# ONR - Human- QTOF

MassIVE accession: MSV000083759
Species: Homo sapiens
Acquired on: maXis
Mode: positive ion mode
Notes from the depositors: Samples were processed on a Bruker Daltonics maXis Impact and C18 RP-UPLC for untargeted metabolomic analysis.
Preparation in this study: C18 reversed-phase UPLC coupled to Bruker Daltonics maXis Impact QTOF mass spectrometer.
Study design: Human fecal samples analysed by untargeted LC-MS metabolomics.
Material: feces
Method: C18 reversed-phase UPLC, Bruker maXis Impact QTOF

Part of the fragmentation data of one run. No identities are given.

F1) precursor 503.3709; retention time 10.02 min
|| m/z || rel_int ||
|| 221.116 || 6 ||
|| 233.115 || 100 ||
|| 234.119 || 15 ||
|| 235.128 || 16 ||
|| 501.356 || 14 ||
|| 503.367 || 51 ||

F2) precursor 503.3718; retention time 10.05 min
|| m/z || rel_int ||
|| 189.091 || 4 ||
|| 221.114 || 9 ||
|| 233.115 || 100 ||
|| 234.119 || 14 ||
|| 235.130 || 12 ||
|| 249.147 || 6 ||
|| 501.356 || 23 ||
|| 503.370 || 45 ||

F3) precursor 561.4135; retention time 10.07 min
|| m/z || rel_int ||
|| 233.116 || 2 ||
|| 249.109 || 3 ||
|| 251.125 || 2 ||
|| 277.141 || 2 ||
|| 280.263 || 3 ||
|| 282.278 || 6 ||
|| 301.140 || 3 ||
|| 302.141 || 3 ||
|| 303.158 || 5 ||
|| 304.162 || 2 ||
|| 305.170 || 3 ||
|| 310.312 || 4 ||
|| 421.330 || 2 ||
|| 501.389 || 2 ||
|| 558.383 || 3 ||
|| 559.399 || 25 ||
|| 559.512 || 2 ||
|| 561.412 || 100 ||

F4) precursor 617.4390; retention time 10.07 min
|| m/z || rel_int ||
|| 331.956 || 12 ||
|| 333.167 || 31 ||
|| 351.960 || 10 ||
|| 361.200 || 8 ||
|| 393.972 || 16 ||
|| 411.363 || 32 ||
|| 412.366 || 20 ||
|| 413.977 || 13 ||
|| 415.974 || 14 ||
|| 455.991 || 18 ||
|| 457.984 || 7 ||
|| 475.995 || 19 ||
|| 477.358 || 9 ||
|| 477.988 || 35 ||
|| 540.007 || 98 ||
|| 558.017 || 32 ||
|| 615.425 || 23 ||
|| 617.440 || 100 ||

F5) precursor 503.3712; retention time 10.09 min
|| m/z || rel_int ||
|| 97.065 || 5 ||
|| 125.059 || 6 ||
|| 143.071 || 3 ||
|| 161.095 || 3 ||
|| 219.099 || 60 ||
|| 220.104 || 8 ||
|| 221.113 || 3 ||
|| 233.115 || 9 ||
|| 235.130 || 6 ||
|| 237.111 || 3 ||
|| 501.350 || 5 ||
|| 501.382 || 4 ||
|| 503.371 || 100 ||

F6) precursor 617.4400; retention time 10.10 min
|| m/z || rel_int ||
|| 331.956 || 10 ||
|| 333.167 || 32 ||
|| 334.171 || 8 ||
|| 335.182 || 7 ||
|| 351.960 || 10 ||
|| 361.197 || 11 ||
|| 393.970 || 16 ||
|| 411.363 || 17 ||
|| 412.368 || 8 ||
|| 413.977 || 10 ||
|| 415.975 || 10 ||
|| 455.988 || 15 ||
|| 475.994 || 20 ||
|| 477.990 || 31 ||
|| 540.007 || 83 ||
|| 558.016 || 26 ||
|| 615.426 || 27 ||
|| 617.439 || 100 ||

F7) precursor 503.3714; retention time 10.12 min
|| m/z || rel_int ||
|| 97.064 || 2 ||
|| 125.059 || 4 ||
|| 217.083 || 11 ||
|| 219.100 || 55 ||
|| 220.103 || 9 ||
|| 221.111 || 4 ||
|| 235.131 || 5 ||
|| 237.110 || 4 ||
|| 247.133 || 3 ||
|| 249.143 || 3 ||
|| 501.355 || 16 ||
|| 503.370 || 100 ||

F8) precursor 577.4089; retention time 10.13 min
|| m/z || rel_int ||
|| 149.096 || 2 ||
|| 233.114 || 3 ||
|| 291.120 || 3 ||
|| 291.155 || 6 ||
|| 293.135 || 3 ||
|| 307.189 || 7 ||
|| 317.173 || 48 ||
|| 318.177 || 57 ||
|| 319.183 || 20 ||
|| 320.188 || 3 ||
|| 559.405 || 2 ||
|| 574.416 || 31 ||
|| 574.499 || 6 ||
|| 575.425 || 50 ||
|| 575.502 || 4 ||
|| 577.408 || 100 ||

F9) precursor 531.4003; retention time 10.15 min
|| m/z || rel_int ||
|| 111.081 || 5 ||
|| 233.116 || 23 ||
|| 234.116 || 4 ||
|| 235.132 || 5 ||
|| 261.146 || 100 ||
|| 262.154 || 12 ||
|| 275.162 || 39 ||
|| 276.165 || 4 ||
|| 277.143 || 10 ||
|| 477.348 || 5 ||
|| 529.387 || 24 ||
|| 531.398 || 96 ||

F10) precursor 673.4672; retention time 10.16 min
|| m/z || rel_int ||
|| 184.074 || 100 ||
|| 185.076 || 5 ||
|| 317.172 || 45 ||
|| 318.177 || 15 ||
|| 319.189 || 11 ||
|| 391.209 || 6 ||
|| 411.361 || 9 ||
|| 415.210 || 9 ||
|| 417.225 || 41 ||
|| 418.230 || 12 ||
|| 419.241 || 11 ||
|| 477.358 || 4 ||
|| 670.472 || 5 ||
|| 671.480 || 45 ||
|| 673.468 || 100 ||

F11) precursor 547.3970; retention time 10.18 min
|| m/z || rel_int ||
|| 123.042 || 3 ||
|| 261.112 || 2 ||
|| 261.144 || 2 ||
|| 265.140 || 2 ||
|| 291.156 || 5 ||
|| 298.348 || 4 ||
|| 378.412 || 7 ||
|| 477.355 || 7 ||
|| 478.362 || 2 ||
|| 479.367 || 2 ||
|| 527.378 || 1 ||
|| 544.402 || 2 ||
|| 545.381 || 36 ||
|| 547.397 || 100 ||

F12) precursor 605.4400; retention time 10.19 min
|| m/z || rel_int ||
|| 86.098 || 3 ||
|| 104.108 || 8 ||
|| 184.073 || 37 ||
|| 257.151 || 3 ||
|| 317.171 || 11 ||
|| 318.175 || 9 ||
|| 319.153 || 14 ||
|| 319.187 || 16 ||
|| 320.191 || 3 ||
|| 321.167 || 15 ||
|| 322.172 || 5 ||
|| 333.169 || 9 ||
|| 347.182 || 5 ||
|| 347.218 || 5 ||
|| 349.198 || 9 ||
|| 602.439 || 12 ||
|| 603.424 || 58 ||
|| 605.439 || 100 ||

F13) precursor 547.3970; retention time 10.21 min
|| m/z || rel_int ||
|| 123.043 || 2 ||
|| 249.109 || 1 ||
|| 263.160 || 1 ||
|| 298.347 || 4 ||
|| 378.411 || 7 ||
|| 379.410 || 1 ||
|| 396.421 || 1 ||
|| 544.406 || 1 ||
|| 545.382 || 27 ||
|| 547.397 || 100 ||

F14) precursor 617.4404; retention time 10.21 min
|| m/z || rel_int ||
|| 331.155 || 8 ||
|| 331.954 || 12 ||
|| 333.167 || 50 ||
|| 334.170 || 11 ||
|| 335.183 || 30 ||
|| 351.958 || 7 ||
|| 393.971 || 24 ||
|| 411.362 || 31 ||
|| 412.366 || 10 ||
|| 413.977 || 15 ||
|| 415.973 || 13 ||
|| 455.988 || 18 ||
|| 475.995 || 18 ||
|| 477.988 || 40 ||
|| 540.007 || 95 ||
|| 558.017 || 34 ||
|| 615.425 || 37 ||
|| 617.438 || 100 ||

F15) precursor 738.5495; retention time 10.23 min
|| m/z || rel_int ||
|| 184.073 || 1 ||
|| 484.320 || 1 ||
|| 558.483 || 1 ||
|| 576.499 || 1 ||
|| 735.505 || 4 ||
|| 736.513 || 2 ||
|| 738.549 || 100 ||

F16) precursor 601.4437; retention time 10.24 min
|| m/z || rel_int ||
|| 317.172 || 100 ||
|| 318.177 || 17 ||
|| 319.187 || 28 ||
|| 321.168 || 9 ||
|| 345.202 || 8 ||
|| 347.217 || 9 ||
|| 599.429 || 16 ||
|| 601.440 || 41 ||

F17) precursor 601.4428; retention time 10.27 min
|| m/z || rel_int ||
|| 315.157 || 4 ||
|| 317.173 || 100 ||
|| 318.176 || 21 ||
|| 319.151 || 9 ||
|| 319.188 || 20 ||
|| 321.166 || 8 ||
|| 345.202 || 12 ||
|| 347.221 || 10 ||
|| 349.201 || 14 ||
|| 395.369 || 4 ||
|| 599.428 || 20 ||
|| 601.443 || 51 ||

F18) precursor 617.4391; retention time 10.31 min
|| m/z || rel_int ||
|| 331.151 || 7 ||
|| 331.956 || 4 ||
|| 332.155 || 3 ||
|| 333.168 || 40 ||
|| 334.171 || 8 ||
|| 335.181 || 4 ||
|| 351.958 || 3 ||
|| 361.199 || 3 ||
|| 393.970 || 9 ||
|| 413.975 || 5 ||
|| 415.973 || 4 ||
|| 455.989 || 8 ||
|| 475.995 || 9 ||
|| 477.989 || 16 ||
|| 540.007 || 40 ||
|| 558.015 || 13 ||
|| 615.423 || 20 ||
|| 617.439 || 100 ||

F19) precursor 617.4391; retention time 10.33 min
|| m/z || rel_int ||
|| 290.927 || 2 ||
|| 331.152 || 9 ||
|| 331.956 || 3 ||
|| 333.168 || 26 ||
|| 334.171 || 5 ||
|| 335.182 || 3 ||
|| 351.964 || 3 ||
|| 393.970 || 6 ||
|| 413.978 || 4 ||
|| 415.972 || 4 ||
|| 455.987 || 6 ||
|| 457.986 || 2 ||
|| 475.994 || 6 ||
|| 477.990 || 12 ||
|| 540.007 || 28 ||
|| 558.018 || 9 ||
|| 615.424 || 17 ||
|| 617.438 || 100 ||

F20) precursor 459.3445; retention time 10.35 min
|| m/z || rel_int ||
|| 121.101 || 2 ||
|| 155.009 || 2 ||
|| 179.069 || 1 ||
|| 181.084 || 2 ||
|| 195.100 || 2 ||
|| 295.156 || 2 ||
|| 457.345 || 3 ||
|| 459.345 || 100 ||

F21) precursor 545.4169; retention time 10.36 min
|| m/z || rel_int ||
|| 261.147 || 100 ||
|| 262.150 || 14 ||
|| 545.416 || 51 ||

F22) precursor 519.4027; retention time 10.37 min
|| m/z || rel_int ||
|| 161.096 || 4 ||
|| 184.073 || 6 ||
|| 209.115 || 4 ||
|| 219.101 || 10 ||
|| 233.115 || 20 ||
|| 235.130 || 100 ||
|| 236.134 || 18 ||
|| 261.144 || 5 ||
|| 516.370 || 7 ||
|| 517.385 || 45 ||
|| 519.402 || 72 ||

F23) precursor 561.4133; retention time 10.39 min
|| m/z || rel_int ||
|| 249.110 || 2 ||
|| 268.266 || 1 ||
|| 277.141 || 6 ||
|| 279.159 || 1 ||
|| 282.282 || 1 ||
|| 301.178 || 2 ||
|| 302.183 || 3 ||
|| 303.157 || 2 ||
|| 303.192 || 3 ||
|| 305.173 || 4 ||
|| 310.310 || 1 ||
|| 491.371 || 1 ||
|| 558.424 || 3 ||
|| 559.399 || 22 ||
|| 559.500 || 2 ||
|| 561.413 || 100 ||

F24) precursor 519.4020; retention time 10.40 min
|| m/z || rel_int ||
|| 209.114 || 4 ||
|| 233.116 || 6 ||
|| 235.130 || 100 ||
|| 236.134 || 16 ||
|| 516.376 || 7 ||
|| 517.384 || 23 ||
|| 519.402 || 53 ||

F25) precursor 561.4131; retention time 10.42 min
|| m/z || rel_int ||
|| 249.109 || 2 ||
|| 251.125 || 1 ||
|| 275.126 || 1 ||
|| 277.141 || 1 ||
|| 282.280 || 1 ||
|| 301.180 || 1 ||
|| 302.183 || 2 ||
|| 303.161 || 1 ||
|| 303.194 || 1 ||
|| 305.172 || 1 ||
|| 491.370 || 1 ||
|| 558.422 || 1 ||
|| 559.398 || 8 ||
|| 561.413 || 100 ||

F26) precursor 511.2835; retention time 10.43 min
|| m/z || rel_int ||
|| 107.086 || 5 ||
|| 142.939 || 100 ||
|| 144.932 || 5 ||
|| 165.092 || 4 ||
|| 179.107 || 8 ||
|| 189.165 || 10 ||
|| 197.077 || 5 ||
|| 203.181 || 19 ||
|| 207.100 || 16 ||
|| 229.083 || 42 ||
|| 231.101 || 9 ||
|| 234.220 || 4 ||
|| 236.239 || 6 ||
|| 262.252 || 12 ||
|| 508.360 || 4 ||
|| 508.406 || 26 ||
|| 509.255 || 6 ||
|| 509.363 || 4 ||

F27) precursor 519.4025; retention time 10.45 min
|| m/z || rel_int ||
|| 125.060 || 3 ||
|| 149.096 || 3 ||
|| 163.110 || 3 ||
|| 184.073 || 3 ||
|| 209.118 || 12 ||
|| 233.115 || 11 ||
|| 235.131 || 64 ||
|| 236.135 || 12 ||
|| 252.269 || 3 ||
|| 264.270 || 10 ||
|| 517.331 || 3 ||
|| 517.385 || 29 ||
|| 519.402 || 100 ||

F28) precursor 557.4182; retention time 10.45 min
|| m/z || rel_int ||
|| 209.118 || 12 ||
|| 245.079 || 9 ||
|| 249.111 || 13 ||
|| 252.270 || 18 ||
|| 264.269 || 100 ||
|| 265.272 || 14 ||
|| 266.285 || 10 ||
|| 273.146 || 13 ||
|| 275.125 || 20 ||
|| 282.280 || 21 ||
|| 284.294 || 8 ||
|| 299.163 || 10 ||
|| 301.177 || 83 ||
|| 302.182 || 15 ||
|| 538.517 || 13 ||
|| 539.532 || 7 ||
|| 555.405 || 8 ||
|| 557.418 || 48 ||

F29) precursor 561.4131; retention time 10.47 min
|| m/z || rel_int ||
|| 219.099 || 1 ||
|| 249.110 || 2 ||
|| 275.126 || 2 ||
|| 277.142 || 3 ||
|| 303.191 || 1 ||
|| 558.422 || 1 ||
|| 559.399 || 4 ||
|| 561.413 || 100 ||

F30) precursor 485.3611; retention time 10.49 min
|| m/z || rel_int ||
|| 200.202 || 4 ||
|| 201.089 || 63 ||
|| 202.092 || 9 ||
|| 217.119 || 6 ||
|| 284.294 || 3 ||
|| 466.459 || 4 ||
|| 467.463 || 3 ||
|| 485.361 || 100 ||

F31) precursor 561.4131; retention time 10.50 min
|| m/z || rel_int ||
|| 249.111 || 1 ||
|| 275.126 || 4 ||
|| 277.141 || 1 ||
|| 559.397 || 3 ||
|| 561.413 || 100 ||

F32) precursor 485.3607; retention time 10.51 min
|| m/z || rel_int ||
|| 195.104 || 3 ||
|| 200.201 || 5 ||
|| 201.089 || 73 ||
|| 202.092 || 16 ||
|| 217.120 || 3 ||
|| 219.099 || 4 ||
|| 266.285 || 3 ||
|| 284.294 || 6 ||
|| 367.355 || 5 ||
|| 466.463 || 9 ||
|| 467.460 || 4 ||
|| 485.360 || 100 ||

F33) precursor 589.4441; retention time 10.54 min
|| m/z || rel_int ||
|| 142.938 || 4 ||
|| 233.115 || 4 ||
|| 301.141 || 7 ||
|| 302.144 || 10 ||
|| 303.156 || 17 ||
|| 305.172 || 9 ||
|| 307.187 || 13 ||
|| 317.172 || 27 ||
|| 318.178 || 5 ||
|| 319.188 || 30 ||
|| 330.213 || 5 ||
|| 411.364 || 5 ||
|| 412.368 || 19 ||
|| 413.367 || 5 ||
|| 558.019 || 4 ||
|| 586.419 || 10 ||
|| 587.429 || 32 ||
|| 589.444 || 100 ||

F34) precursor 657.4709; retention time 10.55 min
|| m/z || rel_int ||
|| 399.216 || 6 ||
|| 401.230 || 100 ||
|| 402.234 || 29 ||
|| 403.243 || 6 ||
|| 411.362 || 28 ||
|| 412.367 || 10 ||
|| 655.460 || 8 ||
|| 657.469 || 64 ||

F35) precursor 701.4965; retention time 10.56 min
|| m/z || rel_int ||
|| 184.073 || 24 ||
|| 261.146 || 17 ||
|| 264.268 || 22 ||
|| 265.273 || 6 ||
|| 317.173 || 7 ||
|| 319.188 || 4 ||
|| 415.211 || 10 ||
|| 417.226 || 43 ||
|| 418.228 || 7 ||
|| 419.238 || 10 ||
|| 445.257 || 3 ||
|| 520.515 || 3 ||
|| 522.529 || 3 ||
|| 545.421 || 10 ||
|| 546.421 || 4 ||
|| 698.508 || 3 ||
|| 699.484 || 33 ||
|| 701.497 || 100 ||

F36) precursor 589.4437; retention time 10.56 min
|| m/z || rel_int ||
|| 123.042 || 5 ||
|| 142.939 || 9 ||
|| 233.115 || 4 ||
|| 301.141 || 6 ||
|| 302.149 || 4 ||
|| 303.158 || 13 ||
|| 305.172 || 11 ||
|| 307.186 || 3 ||
|| 317.173 || 7 ||
|| 319.188 || 21 ||
|| 320.190 || 3 ||
|| 330.214 || 4 ||
|| 412.368 || 5 ||
|| 558.019 || 4 ||
|| 586.416 || 6 ||
|| 587.428 || 26 ||
|| 587.554 || 4 ||
|| 589.443 || 100 ||

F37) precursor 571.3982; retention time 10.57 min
|| m/z || rel_int ||
|| 164.921 || 17 ||
|| 315.157 || 100 ||
|| 316.160 || 25 ||
|| 317.170 || 8 ||
|| 319.188 || 10 ||
|| 417.334 || 30 ||
|| 459.346 || 6 ||
|| 571.399 || 56 ||

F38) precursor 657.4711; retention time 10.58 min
|| m/z || rel_int ||
|| 399.214 || 5 ||
|| 401.231 || 100 ||
|| 402.234 || 26 ||
|| 403.241 || 5 ||
|| 411.363 || 63 ||
|| 412.367 || 24 ||
|| 654.479 || 4 ||
|| 655.457 || 8 ||
|| 657.470 || 60 ||

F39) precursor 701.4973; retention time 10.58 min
|| m/z || rel_int ||
|| 184.074 || 24 ||
|| 261.147 || 19 ||
|| 262.148 || 4 ||
|| 264.269 || 9 ||
|| 317.174 || 5 ||
|| 319.188 || 7 ||
|| 415.211 || 8 ||
|| 417.226 || 38 ||
|| 418.229 || 10 ||
|| 419.242 || 8 ||
|| 420.244 || 2 ||
|| 445.252 || 3 ||
|| 545.419 || 11 ||
|| 546.425 || 5 ||
|| 587.427 || 3 ||
|| 698.477 || 3 ||
|| 699.481 || 27 ||
|| 701.497 || 100 ||

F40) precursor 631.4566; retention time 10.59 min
|| m/z || rel_int ||
|| 317.173 || 12 ||
|| 319.151 || 4 ||
|| 319.187 || 3 ||
|| 321.167 || 5 ||
|| 331.155 || 5 ||
|| 333.169 || 16 ||
|| 335.180 || 3 ||
|| 345.204 || 15 ||
|| 346.207 || 3 ||
|| 347.188 || 6 ||
|| 347.214 || 6 ||
|| 348.193 || 2 ||
|| 349.200 || 6 ||
|| 375.249 || 6 ||
|| 628.465 || 4 ||
|| 629.443 || 28 ||
|| 629.467 || 27 ||
|| 631.455 || 100 ||

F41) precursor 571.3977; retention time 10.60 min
|| m/z || rel_int ||
|| 164.921 || 20 ||
|| 165.092 || 5 ||
|| 249.109 || 5 ||
|| 261.147 || 7 ||
|| 277.146 || 6 ||
|| 289.139 || 5 ||
|| 291.156 || 21 ||
|| 305.173 || 8 ||
|| 315.157 || 100 ||
|| 316.159 || 21 ||
|| 317.173 || 10 ||
|| 319.190 || 13 ||
|| 417.334 || 60 ||
|| 418.336 || 13 ||
|| 459.345 || 13 ||
|| 505.385 || 13 ||
|| 569.425 || 9 ||
|| 571.397 || 75 ||

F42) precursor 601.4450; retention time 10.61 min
|| m/z || rel_int ||
|| 315.157 || 9 ||
|| 317.173 || 100 ||
|| 318.177 || 18 ||
|| 599.429 || 7 ||
|| 601.444 || 35 ||

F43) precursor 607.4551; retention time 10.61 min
|| m/z || rel_int ||
|| 184.074 || 5 ||
|| 197.078 || 4 ||
|| 307.189 || 8 ||
|| 319.181 || 5 ||
|| 604.458 || 16 ||
|| 605.439 || 87 ||
|| 607.454 || 100 ||

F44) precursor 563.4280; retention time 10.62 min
|| m/z || rel_int ||
|| 125.096 || 3 ||
|| 249.115 || 3 ||
|| 261.146 || 11 ||
|| 262.150 || 9 ||
|| 277.142 || 13 ||
|| 279.155 || 3 ||
|| 282.279 || 5 ||
|| 305.173 || 4 ||
|| 310.313 || 6 ||
|| 505.387 || 6 ||
|| 506.386 || 3 ||
|| 560.433 || 18 ||
|| 561.412 || 68 ||
|| 563.429 || 100 ||

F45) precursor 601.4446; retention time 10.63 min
|| m/z || rel_int ||
|| 315.157 || 7 ||
|| 317.173 || 100 ||
|| 318.176 || 20 ||
|| 599.429 || 5 ||
|| 601.443 || 28 ||

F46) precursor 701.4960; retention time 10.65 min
|| m/z || rel_int ||
|| 184.073 || 9 ||
|| 256.264 || 15 ||
|| 266.284 || 15 ||
|| 284.296 || 33 ||
|| 285.299 || 7 ||
|| 302.306 || 11 ||
|| 415.209 || 8 ||
|| 417.225 || 34 ||
|| 418.227 || 6 ||
|| 419.240 || 6 ||
|| 504.515 || 6 ||
|| 522.525 || 100 ||
|| 523.528 || 36 ||
|| 524.530 || 6 ||
|| 540.534 || 31 ||
|| 541.540 || 9 ||
|| 699.484 || 24 ||
|| 701.497 || 84 ||

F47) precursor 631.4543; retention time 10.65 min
|| m/z || rel_int ||
|| 261.146 || 3 ||
|| 299.159 || 2 ||
|| 317.173 || 22 ||
|| 318.176 || 4 ||
|| 319.152 || 3 ||
|| 319.188 || 3 ||
|| 321.169 || 7 ||
|| 331.152 || 3 ||
|| 333.169 || 13 ||
|| 334.171 || 3 ||
|| 345.204 || 22 ||
|| 346.208 || 5 ||
|| 347.184 || 8 ||
|| 349.197 || 6 ||
|| 375.251 || 3 ||
|| 628.465 || 4 ||
|| 629.467 || 41 ||
|| 631.455 || 100 ||

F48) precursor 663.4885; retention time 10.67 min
|| m/z || rel_int ||
|| 349.162 || 3 ||
|| 377.225 || 4 ||
|| 403.247 || 4 ||
|| 404.248 || 3 ||
|| 421.267 || 9 ||
|| 422.268 || 3 ||
|| 576.459 || 9 ||
|| 577.460 || 3 ||
|| 645.482 || 4 ||
|| 660.488 || 24 ||
|| 661.466 || 75 ||
|| 663.488 || 100 ||

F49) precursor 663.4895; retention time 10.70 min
|| m/z || rel_int ||
|| 377.195 || 4 ||
|| 377.232 || 8 ||
|| 403.247 || 6 ||
|| 404.251 || 4 ||
|| 421.270 || 9 ||
|| 576.458 || 5 ||
|| 660.487 || 28 ||
|| 661.467 || 92 ||
|| 663.488 || 100 ||

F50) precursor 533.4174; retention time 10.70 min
|| m/z || rel_int ||
|| 99.046 || 1 ||
|| 123.044 || 1 ||
|| 133.103 || 2 ||
|| 149.095 || 3 ||
|| 193.121 || 1 ||
|| 209.118 || 2 ||
|| 219.098 || 2 ||
|| 221.114 || 2 ||
|| 233.112 || 1 ||
|| 235.130 || 9 ||
|| 247.133 || 2 ||
|| 249.145 || 5 ||
|| 262.254 || 2 ||
|| 282.280 || 2 ||
|| 530.391 || 1 ||
|| 531.352 || 2 ||
|| 531.402 || 17 ||
|| 533.418 || 100 ||

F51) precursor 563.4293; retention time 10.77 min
|| m/z || rel_int ||
|| 95.086 || 1 ||
|| 167.107 || 1 ||
|| 207.103 || 1 ||
|| 235.132 || 1 ||
|| 275.161 || 8 ||
|| 276.165 || 6 ||
|| 277.139 || 1 ||
|| 279.157 || 1 ||
|| 282.280 || 2 ||
|| 310.313 || 1 ||
|| 560.435 || 5 ||
|| 561.413 || 17 ||
|| 563.428 || 100 ||

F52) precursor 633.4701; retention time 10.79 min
|| m/z || rel_int ||
|| 317.174 || 8 ||
|| 318.173 || 5 ||
|| 319.152 || 7 ||
|| 319.187 || 28 ||
|| 321.169 || 15 ||
|| 345.203 || 4 ||
|| 347.184 || 7 ||
|| 347.219 || 26 ||
|| 348.223 || 5 ||
|| 349.198 || 74 ||
|| 350.203 || 12 ||
|| 630.447 || 30 ||
|| 631.456 || 100 ||
|| 633.469 || 88 ||

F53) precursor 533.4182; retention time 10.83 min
|| m/z || rel_int ||
|| 282.279 || 1 ||
|| 531.399 || 2 ||
|| 533.418 || 100 ||

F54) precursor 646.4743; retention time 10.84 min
|| m/z || rel_int ||
|| 317.173 || 2 ||
|| 331.153 || 13 ||
|| 332.155 || 2 ||
|| 333.168 || 51 ||
|| 334.172 || 9 ||
|| 335.183 || 6 ||
|| 359.183 || 3 ||
|| 361.200 || 15 ||
|| 362.204 || 3 ||
|| 363.215 || 3 ||
|| 389.231 || 4 ||
|| 643.457 || 26 ||
|| 644.459 || 14 ||
|| 646.473 || 100 ||

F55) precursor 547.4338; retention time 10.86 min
|| m/z || rel_int ||
|| 219.100 || 5 ||
|| 233.115 || 11 ||
|| 235.131 || 100 ||
|| 236.134 || 11 ||
|| 261.147 || 13 ||
|| 544.409 || 8 ||
|| 545.418 || 41 ||
|| 547.433 || 66 ||

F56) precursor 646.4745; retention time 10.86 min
|| m/z || rel_int ||
|| 317.173 || 3 ||
|| 331.155 || 8 ||
|| 332.155 || 2 ||
|| 333.167 || 45 ||
|| 334.170 || 7 ||
|| 335.180 || 4 ||
|| 359.184 || 3 ||
|| 361.199 || 13 ||
|| 362.205 || 3 ||
|| 363.214 || 5 ||
|| 389.229 || 3 ||
|| 643.454 || 22 ||
|| 644.458 || 12 ||
|| 646.474 || 100 ||

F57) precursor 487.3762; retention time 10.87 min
|| m/z || rel_int ||
|| 123.082 || 2 ||
|| 177.088 || 3 ||
|| 224.239 || 3 ||
|| 236.238 || 49 ||
|| 252.270 || 6 ||
|| 254.248 || 10 ||
|| 264.268 || 56 ||
|| 282.282 || 9 ||
|| 474.472 || 3 ||
|| 485.303 || 4 ||
|| 485.347 || 3 ||
|| 487.376 || 100 ||

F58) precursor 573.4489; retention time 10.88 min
|| m/z || rel_int ||
|| 261.147 || 100 ||
|| 262.150 || 15 ||
|| 411.363 || 33 ||
|| 412.367 || 10 ||
|| 573.448 || 47 ||

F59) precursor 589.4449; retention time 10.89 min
|| m/z || rel_int ||
|| 249.110 || 2 ||
|| 275.125 || 2 ||
|| 277.142 || 6 ||
|| 278.145 || 1 ||
|| 279.158 || 1 ||
|| 291.159 || 1 ||
|| 301.178 || 7 ||
|| 302.182 || 6 ||
|| 303.161 || 2 ||
|| 303.191 || 3 ||
|| 305.173 || 25 ||
|| 306.176 || 4 ||
|| 532.471 || 2 ||
|| 586.455 || 4 ||
|| 587.428 || 15 ||
|| 589.444 || 100 ||

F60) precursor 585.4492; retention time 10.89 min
|| m/z || rel_int ||
|| 249.109 || 4 ||
|| 275.126 || 4 ||
|| 277.140 || 7 ||
|| 299.162 || 12 ||
|| 301.178 || 100 ||
|| 302.181 || 21 ||
|| 303.191 || 7 ||
|| 305.174 || 31 ||
|| 329.209 || 4 ||
|| 558.016 || 6 ||
|| 583.433 || 10 ||
|| 585.448 || 51 ||
